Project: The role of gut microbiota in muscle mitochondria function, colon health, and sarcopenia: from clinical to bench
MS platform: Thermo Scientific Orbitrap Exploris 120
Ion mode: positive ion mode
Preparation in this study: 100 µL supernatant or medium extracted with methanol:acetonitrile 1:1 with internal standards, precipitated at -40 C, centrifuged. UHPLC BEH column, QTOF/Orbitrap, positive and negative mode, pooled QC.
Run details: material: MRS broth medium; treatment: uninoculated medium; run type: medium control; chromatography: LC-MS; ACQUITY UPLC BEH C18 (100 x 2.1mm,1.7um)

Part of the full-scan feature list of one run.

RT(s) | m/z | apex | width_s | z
225 | 474.2 | 1.0e6 | 3 | -
225 | 654.4 | 9.8e5 | 3 | -
225 | 710.3 | 8.8e5 | 4 | 1
225 | 503.3 | 8.6e5 | 3 | -
225 | 630.3 | 8.6e5 | 4 | -
225 | 446.2 | 7.0e5 | 4 | -
225 | 484.2 | 6.8e5 | 5 | -
225 | 772.4 | 6.2e5 | 3 | 1
225 | 940.4 | 6.0e5 | 4 | -
225 | 695.4 | 5.8e5 | 7 | 1
226 | 624.2 | 6.8e6 | 4 | 1
226 | 252.1 | 5.5e6 | 12 | -
226 | 602.3 | 5.2e6 | 3 | 1
226 | 215.1 | 2.7e6 | 3 | -
226 | 447.2 | 2.2e6 | 3 | -
226 | 441.2 | 2.0e6 | 3 | -
226 | 640.2 | 1.0e6 | 4 | -
226 | 447.7 | 9.5e5 | 3 | -
226 | 321.1 | 8.6e5 | 3 | -
226 | 350.1 | 8.4e5 | 6 | -
226 | 552.2 | 7.6e5 | 4 | 1
227 | 118.1 | 3.9e6 | 5 | -
227 | 675.4 | 1.1e6 | 4 | -
227 | 371.2 | 7.0e5 | 3 | -
227 | 1007.5 | 5.5e5 | 3 | -
227 | 296.1 | 4.6e6 | 3 | 1
227 | 537.2 | 3.2e6 | 2 | 1
227 | 284.1 | 1.8e6 | 3 | -
227 | 362.1 | 9.6e5 | 6 | -
227 | 601.3 | 9.3e5 | 3 | -
227 | 637.3 | 5.7e5 | 3 | -
227 | 221.0 | 5.4e5 | 3 | -
228 | 104.1 | 3.9e6 | 3 | -
228 | 471.2 | 3.8e6 | 3 | -
228 | 358.2 | 3.5e6 | 4 | 1
228 | 615.3 | 1.5e6 | 3 | -
228 | 369.1 | 1.2e6 | 3 | -
228 | 125.0 | 7.7e5 | 3 | -
228 | 679.3 | 7.5e5 | 3 | -
228 | 334.2 | 7.0e5 | 7 | -
228 | 184.1 | 6.6e5 | 3 | -
229 | 543.3 | 5.1e6 | 3 | 1
229 | 635.3 | 8.8e5 | 4 | 1
229 | 499.3 | 6.3e6 | 3 | 1
229 | 189.1 | 4.4e6 | 3 | -
229 | 347.2 | 4.2e6 | 3 | -
229 | 176.1 | 2.7e6 | 4 | -
229 | 159.1 | 1.8e6 | 3 | -
229 | 789.3 | 1.6e6 | 3 | 1
229 | 620.3 | 1.4e6 | 3 | -
229 | 403.2 | 8.1e5 | 4 | -
229 | 444.3 | 5.5e5 | 9 | -
230 | 175.1 | 7.2e6 | 3 | -
230 | 767.4 | 4.1e6 | 4 | 1
230 | 804.4 | 3.9e6 | 3 | 1
230 | 436.2 | 2.8e6 | 4 | -
230 | 570.3 | 2.5e6 | 5 | 1
230 | 361.2 | 1.6e6 | 6 | -
230 | 384.2 | 1.6e6 | 3 | 1
230 | 826.4 | 1.2e6 | 4 | -
230 | 357.2 | 1.1e6 | 7 | -
230 | 302.1 | 9.2e5 | 3 | -
230 | 714.3 | 9.1e5 | 4 | -
230 | 843.4 | 8.4e5 | 7 | 1
230 | 613.3 | 7.7e5 | 7 | -
230 | 752.4 | 7.3e5 | 4 | -
230 | 404.2 | 7.3e5 | 7 | -
230 | 435.2 | 6.2e5 | 2 | -
231 | 270.2 | 6.9e6 | 5 | -
231 | 821.4 | 3.7e6 | 7 | 1
231 | 303.2 | 2.8e6 | 3 | -
231 | 304.2 | 2.5e6 | 3 | -
231 | 409.2 | 2.0e6 | 9 | -
231 | 203.1 | 1.9e6 | 4 | -
231 | 797.4 | 1.8e6 | 8 | 1
231 | 414.2 | 1.6e6 | 5 | -
231 | 562.3 | 1.5e6 | 3 | 1
231 | 456.2 | 1.5e6 | 4 | -
231 | 310.2 | 1.4e6 | 3 | 1
231 | 972.4 | 1.2e6 | 3 | 1
231 | 198.1 | 1.2e6 | 3 | -
231 | 238.0 | 1.2e6 | 3 | -
231 | 442.2 | 1.1e6 | 3 | -
231 | 457.3 | 1.1e6 | 3 | -
231 | 400.3 | 7.6e5 | 4 | -
231 | 863.4 | 6.4e5 | 4 | -
231 | 430.2 | 6.3e5 | 3 | -
231 | 407.2 | 5.8e5 | 3 | -
231 | 102.1 | 8.4e6 | 3 | -
231 | 529.3 | 4.0e6 | 3 | 1
231 | 551.2 | 2.5e6 | 3 | 1
231 | 268.1 | 2.3e6 | 7 | -
231 | 630.3 | 1.9e6 | 8 | 1
231 | 323.1 | 1.8e6 | 5 | -
231 | 154.1 | 1.4e6 | 3 | -
231 | 331.2 | 1.4e6 | 3 | 1
231 | 828.4 | 1.2e6 | 3 | -
231 | 405.2 | 1.2e6 | 4 | -
231 | 890.9 | 1.1e6 | 3 | -
231 | 817.4 | 1.1e6 | 5 | -
231 | 827.9 | 1.1e6 | 3 | -
231 | 438.2 | 1.0e6 | 3 | -
231 | 890.4 | 9.3e5 | 3 | -
231 | 415.1 | 9.1e5 | 3 | -
231 | 489.2 | 7.4e5 | 4 | 1
231 | 687.3 | 7.2e5 | 4 | -
231 | 659.3 | 7.0e5 | 4 | -
231 | 253.1 | 6.6e5 | 5 | -
231 | 567.2 | 6.6e5 | 3 | -
231 | 256.1 | 6.6e5 | 4 | -
231 | 187.1 | 6.5e5 | 3 | -
231 | 226.2 | 6.1e5 | 5 | -
231 | 864.0 | 5.5e5 | 3 | -
232 | 290.1 | 3.4e6 | 6 | -
232 | 250.1 | 2.0e6 | 7 | 1
232 | 391.2 | 1.8e6 | 5 | -
232 | 816.9 | 1.5e6 | 3 | 1
232 | 825.4 | 1.5e6 | 4 | -
232 | 825.9 | 1.3e6 | 4 | -
232 | 431.2 | 1.1e6 | 5 | -
232 | 277.1 | 1.0e6 | 6 | -
232 | 482.3 | 7.9e5 | 5 | -
232 | 418.2 | 5.5e5 | 5 | -
233 | 242.1 | 7.9e6 | 4 | -
233 | 257.1 | 3.1e6 | 3 | -
233 | 471.3 | 2.5e6 | 4 | -
233 | 586.3 | 1.8e6 | 3 | 1
233 | 388.2 | 1.6e6 | 5 | -
233 | 446.2 | 1.4e6 | 5 | -
233 | 426.2 | 1.4e6 | 3 | -
233 | 266.1 | 1.4e6 | 4 | -
233 | 585.3 | 1.2e6 | 3 | -
233 | 240.1 | 7.3e5 | 4 | -
233 | 501.2 | 7.0e5 | 5 | -
233 | 608.3 | 5.8e5 | 5 | 1
233 | 781.3 | 5.4e5 | 4 | -
233 | 201.1 | 4.2e6 | 3 | -
233 | 295.1 | 3.9e6 | 5 | -
233 | 484.2 | 2.9e6 | 3 | -
233 | 553.8 | 2.3e6 | 4 | 1
233 | 396.2 | 1.4e6 | 6 | -
233 | 554.3 | 1.3e6 | 4 | -
233 | 488.2 | 1.3e6 | 3 | -
233 | 549.1 | 1.3e6 | 3 | 1
233 | 285.1 | 1.3e6 | 3 | -
233 | 395.2 | 1.3e6 | 4 | -
233 | 835.4 | 9.0e5 | 4 | 1
233 | 225.1 | 8.0e5 | 7 | -
233 | 205.1 | 7.9e5 | 3 | -
233 | 306.1 | 6.3e5 | 7 | -
233 | 511.3 | 6.0e5 | 12 | -
233 | 309.1 | 5.6e5 | 3 | -
233 | 346.2 | 5.5e5 | 5 | -
234 | 365.1 | 5.0e6 | 3 | 1
234 | 88.0 | 4.7e6 | 3 | -
234 | 249.1 | 4.3e6 | 3 | -
234 | 360.1 | 2.9e6 | 3 | -
234 | 476.2 | 2.6e6 | 3 | -
234 | 116.0 | 2.0e6 | 3 | -
234 | 800.4 | 1.5e6 | 3 | 1
234 | 74.0 | 1.3e6 | 3 | -
234 | 507.3 | 1.2e6 | 5 | -
234 | 628.3 | 9.6e5 | 5 | -
234 | 325.1 | 8.3e5 | 4 | -
234 | 707.3 | 6.4e5 | 5 | -
234 | 445.2 | 5.3e5 | 3 | -
235 | 320.1 | 6.3e6 | 3 | 1
235 | 342.1 | 6.0e6 | 8 | -
235 | 220.1 | 3.0e6 | 9 | -
235 | 390.2 | 2.4e6 | 3 | -
235 | 393.1 | 1.7e6 | 3 | -
235 | 720.4 | 1.2e6 | 5 | -
235 | 919.5 | 8.7e5 | 4 | 1
235 | 590.2 | 8.5e5 | 5 | -
235 | 653.3 | 8.0e5 | 3 | 1
235 | 462.2 | 7.7e5 | 3 | -
235 | 520.2 | 7.4e5 | 3 | 1
235 | 853.9 | 7.3e5 | 3 | 1
235 | 324.1 | 6.5e5 | 9 | -
235 | 715.9 | 6.4e5 | 4 | -
235 | 717.9 | 6.2e5 | 4 | -
235 | 412.1 | 5.8e5 | 3 | -
235 | 616.3 | 5.5e5 | 7 | 1
235 | 845.4 | 5.4e5 | 3 | 1
235 | 333.2 | 2.8e6 | 5 | 1
235 | 383.2 | 2.3e6 | 6 | -
235 | 631.8 | 1.7e6 | 3 | -
235 | 417.2 | 1.5e6 | 5 | -
235 | 642.8 | 1.5e6 | 3 | -
235 | 651.3 | 1.4e6 | 4 | 1
235 | 819.4 | 7.7e5 | 3 | 1
235 | 854.4 | 7.1e5 | 4 | -
235 | 430.2 | 6.9e5 | 3 | -
235 | 401.2 | 5.8e5 | 3 | -
236 | 629.3 | 2.9e6 | 6 | -
236 | 374.2 | 2.1e6 | 3 | -
236 | 384.1 | 1.4e6 | 3 | -
236 | 632.3 | 1.0e6 | 3 | -
236 | 231.1 | 9.8e5 | 3 | -
236 | 643.3 | 8.6e5 | 3 | -
